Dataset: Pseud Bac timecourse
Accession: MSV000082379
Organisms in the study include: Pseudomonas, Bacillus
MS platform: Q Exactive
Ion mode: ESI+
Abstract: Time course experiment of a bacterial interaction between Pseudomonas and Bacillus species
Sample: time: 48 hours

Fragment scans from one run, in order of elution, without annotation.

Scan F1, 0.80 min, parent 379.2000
Peak m/z: 379.1953 169.0586 266.1122 151.0477 152.0318 362.1702 248.0999 334.1727 251.1369 233.1264 361.1833 344.1565 198.8163 185.1261
Abund: 1.00 0.20 0.15 0.14 0.14 0.10 0.08 0.08 0.08 0.03 0.02 0.02 0.02 0.02

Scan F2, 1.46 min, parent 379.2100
Peak m/z: 136.0757 116.0706 137.0793 236.1478 117.0741 235.1447 264.1426 280.1370
Abund: 1.00 0.94 0.69 0.58 0.32 0.31 0.20 0.05

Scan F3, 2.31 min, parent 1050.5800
Peak m/z: 562.3215 489.2733 461.2730 415.2677 511.2521 500.3200 136.0758 348.1906 279.1336
Abund: 1.00 0.20 0.14 0.14 0.12 0.11 0.08 0.07 0.04

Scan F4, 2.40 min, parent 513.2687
Peak m/z: 513.2764 400.1844 414.1638 303.1311 138.0527 267.1124 285.1217 110.0716 183.1496 204.0631 86.0966 136.0757 301.1941 184.1528
Abund: 1.00 0.51 0.35 0.29 0.12 0.07 0.06 0.05 0.05 0.04 0.04 0.04 0.04 0.04

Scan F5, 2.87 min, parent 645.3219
Peak m/z: 229.1549 217.1338 389.1826 270.1079 417.1796 115.0869 224.1036 252.0970 371.1730
Abund: 1.00 0.25 0.19 0.16 0.16 0.12 0.12 0.07 0.04

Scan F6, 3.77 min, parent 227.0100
Peak m/z: 164.0263 191.0372 156.0683 192.0449 155.0605 157.0764
Abund: 1.00 0.76 0.58 0.37 0.22 0.05

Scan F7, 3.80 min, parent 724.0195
Peak m/z: 400.9696 168.0091 433.9490
Abund: 1.00 0.16 0.13

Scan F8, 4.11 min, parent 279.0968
Peak m/z: 279.0939 100.0215 219.0571 80.9480 180.0474 201.0463 149.0236
Abund: 1.00 0.25 0.23 0.03 0.03 0.03 0.01

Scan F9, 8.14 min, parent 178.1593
Peak m/z: 178.1591 131.9743 149.9850 113.9639 88.0215 119.0492 159.9689 149.1202 89.9638 115.9791 91.0543 141.9592 90.9477 136.0750
Abund: 1.00 0.15 0.05 0.04 0.04 0.03 0.03 0.01 0.01 0.01 0.01 0.01 0.01 0.01

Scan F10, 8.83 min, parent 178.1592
Peak m/z: 178.1590 119.0492 131.9742 91.0544 88.0216 172.9520 113.9638 149.9853 147.1466 75.9423 159.9695 154.9417 107.0738
Abund: 1.00 0.17 0.06 0.05 0.04 0.03 0.02 0.01 0.01 0.01 0.01 0.01 0.01
